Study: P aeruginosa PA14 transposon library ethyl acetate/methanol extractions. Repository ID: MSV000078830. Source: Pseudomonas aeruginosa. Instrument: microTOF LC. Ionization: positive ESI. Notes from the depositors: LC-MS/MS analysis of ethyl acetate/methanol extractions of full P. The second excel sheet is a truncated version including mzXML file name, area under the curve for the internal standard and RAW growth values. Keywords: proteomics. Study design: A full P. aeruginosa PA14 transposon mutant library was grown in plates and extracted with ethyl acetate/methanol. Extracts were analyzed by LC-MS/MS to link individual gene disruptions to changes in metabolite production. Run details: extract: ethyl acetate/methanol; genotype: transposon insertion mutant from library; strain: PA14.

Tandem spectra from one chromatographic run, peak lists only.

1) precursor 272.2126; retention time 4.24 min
mz: 130.0678, 146.0633, 158.0621, 159.0707, 160.0737, 168.0823, 172.0783, 173.0818, 175.0643, 183.0686, 184.0773, 185.0830, 186.0897, 187.0961, 188.0747, 198.0937, 199.0980, 270.1872
relative abundance: 2, 4, 5, 98, 17, 12, 57, 11, 9, 3, 76, 44, 18, 3, 2, 8, 3, 100

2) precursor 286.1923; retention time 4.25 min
mz: 120.0449, 130.0669, 145.0505, 146.0607, 156.0836, 158.0625, 159.0702, 160.0741, 162.0548, 169.0922, 172.0774, 173.0867, 174.0590, 175.0641, 176.0702, 183.0701, 184.0768, 185.0825, 186.0774, 187.0563, 188.0719, 194.1599, 196.0693, 198.0922, 199.0989, 200.1053, 202.0905, 212.1103, 213.1119, 214.1195, 226.1224, 228.1367, 240.1375, 241.1599, 268.1747, 284.2026
relative abundance: 6, 13, 20, 13, 8, 23, 75, 21, 30, 5, 32, 14, 16, 34, 12, 43, 75, 30, 10, 8, 18, 5, 6, 100, 20, 6, 11, 21, 11, 7, 13, 8, 22, 7, 5, 18

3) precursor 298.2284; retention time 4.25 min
mz: 100.0242, 145.0496, 154.0591, 158.0642, 159.0726, 160.0627, 162.0638, 172.0767, 173.0873, 183.0616, 184.0779, 186.0924, 197.0839, 198.0934, 199.1082, 200.1200, 202.0905, 211.1067, 221.1303, 222.0982, 225.1578, 235.0874, 280.1930, 296.2077
relative abundance: 16, 14, 12, 11, 100, 16, 8, 51, 24, 9, 29, 31, 12, 17, 19, 10, 10, 10, 13, 10, 9, 9, 10, 20

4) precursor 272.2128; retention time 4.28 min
mz: 130.0690, 158.0621, 159.0712, 160.0752, 161.0778, 168.0838, 172.0779, 173.0828, 175.0661, 183.0712, 184.0778, 185.0839, 186.0904, 198.0935, 270.1886
relative abundance: 4, 3, 79, 14, 2, 10, 45, 9, 5, 2, 82, 44, 16, 4, 100

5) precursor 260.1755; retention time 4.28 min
mz: 118.0656, 119.0759, 130.0670, 146.0612, 147.0670, 148.0696, 149.9964, 158.0634, 174.0571, 175.0637, 176.0683, 186.0576, 187.0608, 188.0699, 189.0779, 200.0765, 201.0810, 202.0897, 203.0915, 258.1526
relative abundance: 3, 2, 3, 12, 17, 4, 2, 6, 7, 98, 18, 100, 19, 24, 15, 5, 5, 8, 3, 66

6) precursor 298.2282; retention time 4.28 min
mz: 95.0894, 130.0670, 134.0515, 145.0575, 146.0648, 159.0694, 160.0797, 172.0789, 173.0837, 174.0515, 183.0726, 184.0815, 185.0877, 186.0931, 198.0938, 212.1251, 216.0982, 256.2117, 257.1818, 296.2023
relative abundance: 19, 11, 13, 9, 10, 100, 8, 59, 39, 8, 15, 11, 9, 7, 24, 11, 11, 13, 9, 60

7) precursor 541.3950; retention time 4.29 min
mz: 151.1148, 172.0810, 184.0809, 185.0767, 199.1117, 270.1878, 271.1889, 272.2037, 273.2085, 275.1685, 322.0548, 329.1973, 352.2545, 356.1050, 358.7320, 372.2575, 390.1015
relative abundance: 3, 3, 3, 3, 3, 100, 21, 61, 13, 3, 3, 2, 2, 3, 4, 4, 2

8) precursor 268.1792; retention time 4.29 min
mz: 159.0702, 160.0760, 168.0831, 172.0773, 173.0847, 183.0673, 184.0777, 185.0861, 186.0917, 198.0926, 199.0995, 212.1075
relative abundance: 37, 2, 17, 18, 4, 2, 100, 57, 13, 10, 3, 3

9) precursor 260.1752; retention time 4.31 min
mz: 93.0618, 104.0546, 105.0419, 130.0679, 132.0507, 133.0535, 146.0628, 147.0690, 148.0669, 158.0627, 159.0678, 162.0560, 172.0783, 174.0567, 175.0650, 176.0696, 186.0567, 187.0596, 188.0720, 189.0835, 200.0737, 202.0858, 203.0979, 204.0984, 214.0885, 241.0871, 258.1510
relative abundance: 2, 3, 2, 2, 2, 2, 28, 22, 3, 2, 2, 3, 2, 4, 100, 11, 75, 12, 25, 7, 3, 6, 4, 2, 2, 2, 38

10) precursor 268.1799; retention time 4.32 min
mz: 158.0638, 159.0698, 168.0836, 172.0776, 173.0851, 184.0777, 185.0850, 186.0921, 198.0932, 200.1093, 210.0927, 212.1072
relative abundance: 3, 38, 15, 17, 5, 100, 58, 18, 11, 2, 3, 2

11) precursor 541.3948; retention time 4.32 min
mz: 159.0678, 173.0860, 185.0857, 268.1744, 270.1870, 271.1899, 272.2035, 273.2040, 286.1832, 288.2045, 327.2460, 497.0739
relative abundance: 3, 2, 2, 4, 100, 31, 90, 17, 4, 2, 2, 2

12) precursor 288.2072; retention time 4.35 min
mz: 116.0519, 130.0683, 146.0627, 147.0659, 156.0860, 158.0600, 159.0702, 160.0720, 162.0582, 163.0518, 170.0699, 172.0781, 173.0815, 174.0571, 175.0643, 176.0700, 183.0679, 184.0769, 185.0849, 186.0854, 187.0981, 188.0714, 189.0756, 198.0923, 199.0972, 200.1088, 202.0895, 212.1068, 214.1244, 226.1246, 227.1325, 228.1275, 240.1423, 268.1675, 270.1866, 286.1825
relative abundance: 3, 8, 8, 5, 3, 12, 100, 18, 17, 5, 4, 23, 7, 8, 53, 7, 11, 36, 14, 39, 6, 15, 5, 29, 10, 7, 6, 10, 5, 9, 3, 3, 6, 4, 8, 73

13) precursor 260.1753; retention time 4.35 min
mz: 104.0479, 129.0440, 130.0669, 133.0496, 134.0661, 145.0497, 146.0551, 147.0675, 174.0598, 175.0646, 176.0681, 184.0721, 186.0572, 187.0572, 188.0015, 188.0724, 189.0827, 191.0816, 193.0692, 200.0660, 202.0874, 212.1435, 213.0636, 216.1074, 258.1516
relative abundance: 5, 4, 6, 4, 3, 6, 5, 30, 17, 100, 37, 3, 60, 16, 4, 38, 10, 4, 3, 3, 5, 3, 5, 3, 33

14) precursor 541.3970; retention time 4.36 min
mz: 159.0756, 185.0852, 229.0192, 254.2665, 270.1888, 271.1910, 272.2039, 273.2079, 299.7711, 353.0681, 386.4714, 463.1681
relative abundance: 6, 3, 2, 2, 100, 19, 77, 24, 2, 2, 2, 2

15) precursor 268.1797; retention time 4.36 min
mz: 158.0643, 159.0703, 160.0732, 168.0815, 170.0641, 172.0774, 173.0825, 183.0699, 184.0770, 185.0850, 186.0932, 198.0939, 199.0992
relative abundance: 5, 57, 4, 15, 2, 25, 6, 4, 100, 62, 15, 15, 3

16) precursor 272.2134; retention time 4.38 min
mz: 130.0672, 147.0699, 158.0617, 159.0708, 160.0744, 168.0828, 172.0785, 173.0824, 175.0645, 183.0699, 184.0771, 185.0846, 186.0909, 188.0736, 198.0926, 199.0990, 200.1089, 270.1888
relative abundance: 3, 3, 5, 80, 16, 9, 48, 9, 8, 2, 42, 33, 13, 4, 6, 3, 2, 100

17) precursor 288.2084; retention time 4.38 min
mz: 130.0663, 144.0505, 146.0644, 147.0690, 154.0647, 158.0627, 159.0700, 160.0761, 161.0552, 162.0585, 168.0854, 170.0669, 171.0718, 172.0770, 173.0829, 174.0582, 175.0643, 176.0725, 183.0720, 184.0769, 185.0826, 186.0881, 188.0726, 196.0799, 198.0942, 199.0985, 200.1067, 202.0869, 212.1095, 213.1072, 214.1240, 226.1234, 228.1304, 240.1413, 270.1888, 286.1837
relative abundance: 3, 4, 9, 6, 3, 27, 98, 10, 2, 27, 3, 4, 3, 26, 12, 9, 33, 9, 21, 43, 15, 42, 9, 3, 53, 12, 9, 4, 8, 4, 4, 5, 2, 7, 4, 100

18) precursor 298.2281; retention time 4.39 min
mz: 130.0742, 144.0458, 146.0565, 154.0909, 158.0803, 159.0705, 160.0754, 172.0792, 173.0837, 176.0669, 177.0663, 183.0807, 184.1001, 186.0892, 196.0786, 198.1019, 199.1025, 200.1111, 210.0900, 211.0957, 212.0599, 214.1161, 216.1109, 220.2120, 240.1277, 256.2216, 261.1732, 268.1830, 282.1918, 296.2022
relative abundance: 7, 9, 8, 8, 11, 62, 14, 100, 27, 16, 8, 10, 13, 7, 6, 6, 16, 9, 13, 10, 9, 9, 6, 7, 6, 6, 10, 7, 15, 38

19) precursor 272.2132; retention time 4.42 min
mz: 130.0667, 146.0623, 147.0700, 158.0612, 159.0707, 160.0748, 168.0834, 169.0861, 172.0777, 173.0823, 175.0651, 183.0711, 184.0776, 185.0847, 186.0911, 187.0947, 188.0720, 198.0930, 199.1005, 200.1038, 270.1879
relative abundance: 3, 2, 2, 3, 95, 18, 11, 2, 58, 10, 14, 2, 73, 47, 17, 3, 3, 6, 3, 3, 100

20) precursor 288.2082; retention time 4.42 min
mz: 130.0645, 132.0443, 144.0445, 146.0623, 147.0672, 154.0629, 156.0785, 158.0615, 159.0702, 160.0746, 162.0578, 163.0553, 171.0734, 172.0780, 173.0825, 174.0577, 175.0652, 176.0722, 183.0722, 184.0764, 185.0836, 186.0870, 188.0732, 198.0936, 199.0987, 200.0984, 202.0872, 210.0938, 211.0991, 212.1118, 226.1214, 240.1446, 254.1559, 268.1714, 270.1879, 286.1827
relative abundance: 3, 4, 8, 10, 4, 3, 6, 21, 87, 22, 23, 3, 6, 25, 7, 5, 35, 10, 13, 47, 21, 27, 17, 72, 12, 4, 4, 3, 3, 9, 8, 9, 4, 5, 6, 100

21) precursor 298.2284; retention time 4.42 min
mz: 105.0515, 120.0545, 130.0742, 145.0537, 146.0546, 158.0637, 159.0714, 160.0764, 167.0842, 172.0787, 173.0864, 175.0619, 182.1009, 183.0677, 184.0758, 185.0939, 186.0837, 187.0937, 188.0683, 189.0780, 198.1000, 199.0959, 200.1166, 202.0905, 210.0943, 211.1235, 212.1058, 214.1441, 217.0641, 225.1196, 226.0928, 228.1422, 241.0471, 280.2144, 282.1918, 296.1966
relative abundance: 6, 5, 5, 6, 8, 8, 100, 28, 4, 73, 8, 5, 5, 5, 6, 4, 3, 5, 6, 5, 15, 9, 5, 6, 4, 6, 10, 5, 4, 4, 5, 5, 4, 4, 4, 17

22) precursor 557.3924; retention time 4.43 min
mz: 160.0822, 172.0808, 197.1288, 198.0965, 212.1620, 231.1267, 269.2068, 270.1869, 271.1888, 272.2046, 273.2122, 274.1868, 284.2083, 285.2086, 286.1840, 287.1819, 288.2001, 298.2611, 378.9523, 385.0316, 417.0513, 474.3597
relative abundance: 9, 14, 6, 8, 6, 7, 7, 94, 37, 84, 9, 14, 10, 6, 100, 40, 33, 7, 5, 8, 9, 7

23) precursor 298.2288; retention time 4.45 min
mz: 130.0696, 132.0807, 144.0838, 145.0530, 158.0598, 159.0699, 160.0722, 162.0636, 172.0772, 173.0807, 174.0821, 176.0731, 183.0700, 184.0719, 186.0574, 190.0342, 196.0828, 198.0927, 200.1108, 208.0688, 209.0814, 210.0869, 211.0954, 212.1153, 214.1252, 224.0972, 225.1576, 240.1340, 296.2008
relative abundance: 8, 5, 4, 15, 6, 100, 20, 3, 97, 26, 3, 17, 4, 13, 3, 4, 4, 17, 9, 6, 8, 17, 5, 4, 5, 5, 4, 5, 31

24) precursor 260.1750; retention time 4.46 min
mz: 119.0716, 131.0645, 146.0568, 147.0718, 148.0742, 159.0643, 174.0511, 175.0637, 176.0691, 186.0570, 187.0499, 188.0722, 189.0747, 202.0886, 258.1541
relative abundance: 11, 10, 26, 32, 29, 5, 24, 100, 23, 35, 8, 49, 12, 8, 52

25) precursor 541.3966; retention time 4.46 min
mz: 185.0838, 270.1877, 271.1910, 272.2029, 273.2059
relative abundance: 3, 100, 14, 57, 8

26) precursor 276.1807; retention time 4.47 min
mz: 130.0708, 132.0829, 140.1404, 146.0619, 147.0701, 148.0791, 159.0711, 160.0731, 161.0764, 162.0725, 172.0751, 173.0797, 174.0817, 175.0661, 176.0704, 186.0922, 187.0847, 188.0775, 189.0741, 200.1108, 272.2037, 273.2064, 274.1976
relative abundance: 4, 3, 2, 3, 3, 2, 17, 40, 6, 2, 4, 18, 8, 35, 9, 3, 2, 12, 5, 2, 3, 100, 94

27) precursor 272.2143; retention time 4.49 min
mz: 130.0676, 158.0608, 159.0703, 160.0742, 168.0828, 172.0789, 173.0829, 184.0777, 185.0840, 186.0914, 198.0930, 270.1885
relative abundance: 3, 3, 100, 17, 8, 66, 11, 55, 33, 11, 3, 81

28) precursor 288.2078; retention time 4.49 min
mz: 92.0621, 106.0599, 116.0518, 118.0723, 120.0522, 144.0457, 145.0572, 146.0650, 147.0693, 158.0589, 159.0685, 160.0727, 162.0560, 170.1048, 172.0756, 173.0863, 174.0593, 175.0643, 176.0706, 183.0701, 184.0805, 186.0847, 187.0790, 188.0730, 189.0753, 198.0941, 200.1100, 202.0874, 216.0978, 217.1432, 226.1274, 240.1374, 242.1466, 270.1908, 271.1889, 286.1839
relative abundance: 3, 3, 3, 2, 3, 3, 3, 24, 12, 11, 100, 11, 28, 3, 27, 4, 2, 90, 9, 3, 3, 19, 4, 30, 4, 5, 3, 5, 3, 3, 3, 2, 4, 4, 2, 45

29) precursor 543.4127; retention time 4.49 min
mz: 270.1874, 271.1901, 272.2036, 273.2070
relative abundance: 32, 6, 100, 17

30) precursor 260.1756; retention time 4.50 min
mz: 146.0569, 147.0719, 148.0665, 148.8586, 159.0674, 175.0646, 176.0726, 177.0746, 181.1091, 186.0575, 187.0569, 188.0753, 258.1530
relative abundance: 10, 27, 4, 4, 13, 100, 7, 5, 4, 15, 8, 8, 11

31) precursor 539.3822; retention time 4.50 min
mz: 172.0807, 185.0862, 207.9494, 212.0319, 270.1884, 271.1934, 272.2040, 273.2078, 289.2051, 326.6689
relative abundance: 2, 5, 3, 2, 100, 19, 97, 6, 2, 2

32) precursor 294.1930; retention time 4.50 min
mz: 71.0516, 95.0892, 130.0377, 156.0831, 158.0241, 159.0698, 160.0775, 172.0744, 183.0725, 184.0742, 185.0851, 197.0874, 198.1000, 210.0931, 211.0955, 211.2159, 224.1096, 245.1114, 251.1151
relative abundance: 43, 46, 33, 28, 47, 99, 30, 100, 63, 61, 82, 41, 52, 91, 33, 38, 53, 24, 34

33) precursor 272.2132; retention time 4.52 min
mz: 130.0670, 146.0606, 158.0621, 159.0705, 160.0735, 168.0845, 172.0779, 173.0836, 175.0617, 184.0775, 185.0835, 186.0890, 188.0747, 270.1877
relative abundance: 3, 2, 3, 100, 16, 5, 49, 12, 4, 23, 10, 9, 2, 32

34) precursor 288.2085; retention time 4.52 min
mz: 120.0475, 146.0633, 147.0690, 158.0617, 159.0700, 160.0732, 162.0577, 163.0560, 172.0775, 173.0833, 174.0628, 175.0646, 176.0694, 184.0756, 186.0886, 187.0929, 188.0729, 189.0828, 200.1082, 202.0882, 214.1211, 228.1414, 242.1599, 270.1857, 271.1901, 286.1881
relative abundance: 2, 6, 7, 10, 100, 12, 25, 4, 25, 5, 4, 46, 10, 3, 30, 6, 17, 2, 6, 2, 3, 3, 2, 5, 2, 19

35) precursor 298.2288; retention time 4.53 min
mz: 128.0684, 130.0708, 131.0763, 145.0580, 158.0622, 159.0703, 160.0756, 162.0519, 168.0773, 169.0840, 172.0784, 173.0835, 174.0824, 175.0640, 183.0691, 184.0759, 185.0818, 186.0946, 196.0742, 197.0840, 198.0921, 199.0992, 201.1132, 210.0924, 211.0979, 212.1082, 214.1163, 225.1129, 256.1784, 296.2038
relative abundance: 2, 2, 2, 5, 13, 97, 22, 3, 3, 2, 100, 31, 7, 3, 8, 8, 6, 13, 7, 2, 7, 6, 3, 8, 4, 10, 2, 2, 2, 27

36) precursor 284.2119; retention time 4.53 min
mz: 89.8859, 118.0655, 131.0720, 146.0628, 147.0678, 158.0643, 159.0687, 161.0757, 172.0759, 173.0857, 174.0533, 175.0658, 176.0669, 183.0703, 184.0778, 185.1239, 186.0567, 187.0647, 188.0734, 192.0608, 198.0965, 199.0715, 200.0755, 201.0770, 202.0886, 212.1063, 226.1249, 228.1133, 230.1297, 244.2043
relative abundance: 8, 6, 10, 47, 13, 6, 80, 8, 14, 12, 32, 72, 19, 5, 39, 9, 100, 5, 24, 10, 21, 16, 15, 8, 9, 6, 5, 10, 6, 7

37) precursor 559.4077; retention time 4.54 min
mz: 217.1299, 231.0686, 255.1885, 269.9918, 270.1846, 271.1936, 272.2065, 273.2012, 274.1868, 275.1798, 282.2560, 286.1721, 287.1711, 288.1981, 289.1903, 290.1980, 299.2195, 431.2411
relative abundance: 11, 7, 5, 7, 32, 8, 100, 24, 7, 10, 8, 11, 10, 82, 18, 4, 8, 6

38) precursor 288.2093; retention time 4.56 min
mz: 120.0474, 130.0678, 133.0544, 144.0509, 146.0615, 147.0677, 158.0610, 159.0706, 160.0735, 162.0562, 172.0765, 173.0838, 174.0594, 175.0648, 176.0696, 184.0749, 186.0896, 187.0913, 188.0733, 189.0778, 200.1061, 202.0827, 214.1240, 228.1423, 270.1893, 286.1900
relative abundance: 3, 6, 2, 2, 6, 6, 7, 100, 19, 26, 22, 7, 3, 66, 12, 3, 34, 4, 16, 5, 5, 4, 3, 3, 5, 14

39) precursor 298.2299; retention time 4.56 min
mz: 130.0665, 145.0515, 146.0639, 158.0646, 159.0699, 160.0744, 172.0774, 173.0832, 183.0752, 184.0802, 185.0824, 186.0906, 197.0880, 198.0919, 199.0978, 200.1094, 210.0887, 211.0969, 212.1125, 226.1269, 296.2047
relative abundance: 5, 3, 2, 3, 100, 16, 74, 24, 3, 9, 9, 10, 2, 10, 6, 5, 4, 2, 3, 4, 24

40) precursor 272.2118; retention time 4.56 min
mz: 94.9774, 120.0474, 130.0741, 132.0882, 146.0591, 147.0647, 158.0578, 159.0704, 160.0758, 168.0836, 172.0784, 173.0822, 175.0641, 176.0668, 177.0408, 177.9409, 184.0758, 185.0831, 186.0671, 187.0752, 188.0722, 189.0798, 195.0402, 198.0887, 200.0744, 201.0817, 204.1071, 213.0869, 214.0788, 228.1421, 232.7381, 245.1913, 270.1857
relative abundance: 3, 3, 3, 3, 6, 4, 13, 100, 14, 3, 60, 12, 12, 3, 4, 4, 73, 26, 10, 3, 11, 3, 3, 3, 4, 5, 3, 3, 2, 4, 3, 4, 69
